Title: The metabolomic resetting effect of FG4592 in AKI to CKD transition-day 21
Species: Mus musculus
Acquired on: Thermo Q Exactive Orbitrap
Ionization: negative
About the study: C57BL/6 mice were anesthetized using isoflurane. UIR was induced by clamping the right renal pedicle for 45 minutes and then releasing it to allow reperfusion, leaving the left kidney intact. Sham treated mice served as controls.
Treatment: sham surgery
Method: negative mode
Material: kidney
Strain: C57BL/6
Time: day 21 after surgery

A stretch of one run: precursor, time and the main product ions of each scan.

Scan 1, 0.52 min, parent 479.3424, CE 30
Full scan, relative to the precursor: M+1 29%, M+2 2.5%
{479.342, 100}
{283.265, 83}
{214.048, 2}
{196.038, 2}
{96.959, 6}

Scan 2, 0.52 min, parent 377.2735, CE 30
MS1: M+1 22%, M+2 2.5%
{362.359, 100}
{359.389, 99}
{190.933, 94}
{101.956, 84}
{71.069, 80}

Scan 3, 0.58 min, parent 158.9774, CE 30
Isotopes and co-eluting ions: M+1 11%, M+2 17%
{158.978, 5}
{131.983, 8}
{130.982, 100}
{116.049, 4}
{114.091, 4}
{102.987, 29}
{97.065, 3}
{74.023, 4}

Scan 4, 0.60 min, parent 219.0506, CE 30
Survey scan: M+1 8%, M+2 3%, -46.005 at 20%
{172.957, 100}
{154.946, 98}
{88.039, 41}
{62.566, 17}
{62.213, 18}
{60.477, 19}
{52.343, 17}

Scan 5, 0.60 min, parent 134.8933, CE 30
{134.893, 100}
{107.049, 1}
{107.035, 1}
{99.924, 2}
{92.049, 1}
{92.024, 14}

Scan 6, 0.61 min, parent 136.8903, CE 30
{136.891, 100}
{109.039, 2}
{99.924, 1}
{94.028, 4}
{93.044, 15}
{93.033, 45}
{92.049, 4}

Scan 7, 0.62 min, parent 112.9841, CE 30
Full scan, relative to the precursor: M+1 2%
{112.984, 6}
{85.028, 11}
{70.028, 3}
{69.033, 11}
{68.994, 100}
{57.033, 3}

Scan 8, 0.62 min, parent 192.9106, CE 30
{192.911, 100}
{178.026, 5}
{177.015, 1}
{174.900, 16}
{149.060, 2}
{147.044, 1}
{147.028, 1}
{134.036, 3}
{129.018, 1}
{114.932, 1}
{108.044, 1}
{103.002, 1}
{90.932, 1}
{74.023, 1}
{63.061, 1}
{59.012, 1}
{56.992, 1}
{55.057, 1}

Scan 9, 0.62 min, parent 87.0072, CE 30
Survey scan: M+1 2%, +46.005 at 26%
{87.007, 100}
{73.910, 3}
{59.012, 6}
{54.003, 2}

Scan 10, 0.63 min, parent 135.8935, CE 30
{135.894, 100}
{108.044, 7}
{107.049, 2}
{99.924, 10}
{93.044, 14}
{93.033, 53}
{92.049, 21}
{92.024, 64}

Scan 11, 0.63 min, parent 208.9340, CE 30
{181.071, 100}
{172.957, 67}
{163.061, 76}
{160.943, 53}
{99.015, 55}
{71.909, 52}
{59.012, 64}

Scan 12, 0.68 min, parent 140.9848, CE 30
{116.951, 4}
{100.039, 22}
{98.070, 5}
{98.023, 100}
{97.930, 9}
{97.028, 7}
{96.044, 11}
{96.008, 34}
{84.088, 4}
{78.061, 4}
{69.033, 10}
{59.012, 4}
{53.932, 4}
{52.982, 4}

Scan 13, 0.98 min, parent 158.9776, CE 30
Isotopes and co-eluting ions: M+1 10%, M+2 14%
{158.977, 3}
{131.983, 11}
{130.982, 100}
{116.049, 6}
{115.075, 6}
{114.091, 5}
{113.096, 2}
{102.987, 22}
{97.064, 9}
{74.023, 3}

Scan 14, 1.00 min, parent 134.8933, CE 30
{134.893, 100}
{107.035, 1}
{99.924, 1}
{92.024, 20}

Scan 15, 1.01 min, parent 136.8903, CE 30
{136.891, 100}
{94.028, 4}
{93.044, 16}
{93.033, 50}
{92.049, 3}

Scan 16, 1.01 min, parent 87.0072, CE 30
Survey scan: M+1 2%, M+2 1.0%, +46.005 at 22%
{87.007, 100}
{79.323, 2}
{77.870, 2}
{59.012, 8}

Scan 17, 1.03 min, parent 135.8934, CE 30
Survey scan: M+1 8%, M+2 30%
{135.894, 100}
{112.002, 2}
{108.044, 9}
{99.924, 7}
{93.044, 15}
{93.033, 59}
{92.049, 15}
{92.024, 78}
{65.013, 2}

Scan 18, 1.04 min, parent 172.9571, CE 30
{172.957, 29}
{155.945, 7}
{155.069, 2}
{154.946, 100}
{131.081, 3}
{130.086, 9}
{127.111, 5}
{116.919, 2}
{115.919, 8}
{111.080, 18}
{99.924, 2}
{93.033, 7}
{85.028, 14}
{74.023, 3}
{59.012, 2}

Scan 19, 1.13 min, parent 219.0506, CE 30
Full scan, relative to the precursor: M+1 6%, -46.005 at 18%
{172.957, 100}
{154.946, 41}
{146.081, 24}
{140.034, 29}
{139.038, 40}
{88.039, 83}

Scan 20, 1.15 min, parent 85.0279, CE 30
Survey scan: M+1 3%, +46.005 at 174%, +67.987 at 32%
{85.028, 100}
{61.785, 4}
{55.325, 5}

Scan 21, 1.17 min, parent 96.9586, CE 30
{96.959, 100}
{79.956, 3}
{78.957, 1}

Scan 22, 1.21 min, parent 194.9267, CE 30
{96.959, 100}

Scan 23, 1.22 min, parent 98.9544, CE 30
{98.954, 100}
{81.952, 2}

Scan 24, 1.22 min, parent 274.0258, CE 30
{274.026, 40}
{159.010, 100}
{158.013, 43}
{146.045, 6}
{128.034, 6}
{115.002, 38}
{96.968, 2}
{71.012, 3}

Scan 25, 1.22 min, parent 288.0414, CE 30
{288.042, 36}
{173.025, 100}
{172.029, 38}
{159.010, 8}
{158.014, 3}
{129.018, 3}
{116.927, 3}
{115.919, 3}
{115.002, 4}
{99.924, 7}
{96.968, 11}
{71.012, 4}

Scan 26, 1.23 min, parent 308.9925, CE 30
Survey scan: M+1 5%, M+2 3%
{291.982, 2}
{291.014, 3}
{290.983, 34}
{192.980, 16}
{185.962, 4}
{179.882, 3}
{174.970, 86}
{133.013, 100}
{132.028, 3}
{115.919, 17}
{115.002, 10}
{99.924, 3}
{96.959, 16}
{94.979, 11}

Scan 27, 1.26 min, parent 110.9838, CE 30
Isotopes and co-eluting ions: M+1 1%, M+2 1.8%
{110.984, 6}
{78.958, 100}

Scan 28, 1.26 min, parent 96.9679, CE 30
{96.968, 23}
{78.957, 100}

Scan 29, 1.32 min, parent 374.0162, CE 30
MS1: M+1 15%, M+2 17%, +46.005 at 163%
{257.115, 4}
{241.060, 6}
{178.036, 3}
{177.033, 100}
{151.984, 2}
{96.968, 14}
{79.956, 2}
{78.958, 14}
{74.005, 4}

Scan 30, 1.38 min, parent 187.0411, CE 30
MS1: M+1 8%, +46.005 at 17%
{187.041, 100}
{125.096, 1}
{115.019, 18}
{114.023, 2}
{71.012, 1}

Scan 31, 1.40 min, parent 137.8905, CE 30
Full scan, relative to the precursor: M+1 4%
{137.891, 100}
{111.007, 3}
{99.924, 2}
{95.023, 3}
{94.036, 3}
{94.028, 12}
{93.044, 21}
{93.033, 50}

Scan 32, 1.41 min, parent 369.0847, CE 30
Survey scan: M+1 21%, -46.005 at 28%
{369.085, 100}
{195.051, 8}
{165.039, 8}
{124.006, 50}
{116.130, 6}
{104.001, 6}
{103.861, 7}
{78.917, 14}
{50.022, 6}

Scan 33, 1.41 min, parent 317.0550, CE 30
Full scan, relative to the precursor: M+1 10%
{317.056, 100}
{298.025, 8}
{282.109, 14}
{230.988, 9}
{199.016, 24}
{139.993, 6}
{139.983, 33}
{129.018, 8}
{124.990, 7}
{124.006, 52}
{96.959, 10}
{89.023, 11}
{80.915, 11}
{80.065, 5}
{78.917, 6}
{64.951, 9}
{63.894, 6}

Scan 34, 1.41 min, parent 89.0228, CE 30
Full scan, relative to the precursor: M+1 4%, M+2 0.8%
{89.023, 100}
{87.007, 2}
{71.012, 3}

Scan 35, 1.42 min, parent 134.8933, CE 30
{134.893, 100}
{99.924, 1}
{92.024, 14}
{89.023, 1}
{75.007, 6}

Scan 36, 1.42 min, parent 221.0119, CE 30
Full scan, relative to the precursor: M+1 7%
{221.012, 100}
{167.001, 2}
{149.990, 1}
{148.990, 32}
{134.027, 16}
{129.018, 4}
{124.006, 12}
{120.011, 11}
{96.959, 1}
{89.023, 5}
{85.028, 1}
{71.012, 1}

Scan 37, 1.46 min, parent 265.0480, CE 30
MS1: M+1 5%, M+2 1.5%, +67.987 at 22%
{196.022, 4}
{129.037, 3}
{128.034, 24}
{124.006, 100}
{118.050, 9}
{112.984, 56}

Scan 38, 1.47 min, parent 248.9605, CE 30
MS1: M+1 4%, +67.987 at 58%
{124.006, 2}
{118.050, 2}
{112.984, 100}

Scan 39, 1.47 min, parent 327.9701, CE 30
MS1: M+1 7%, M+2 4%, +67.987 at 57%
{191.994, 15}
{124.006, 100}
{118.050, 6}
{112.984, 8}
{108.011, 2}

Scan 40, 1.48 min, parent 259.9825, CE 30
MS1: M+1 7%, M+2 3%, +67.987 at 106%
{225.088, 4}
{191.994, 7}
{128.034, 3}
{124.006, 100}
{119.053, 2}
{118.050, 28}
{72.007, 2}
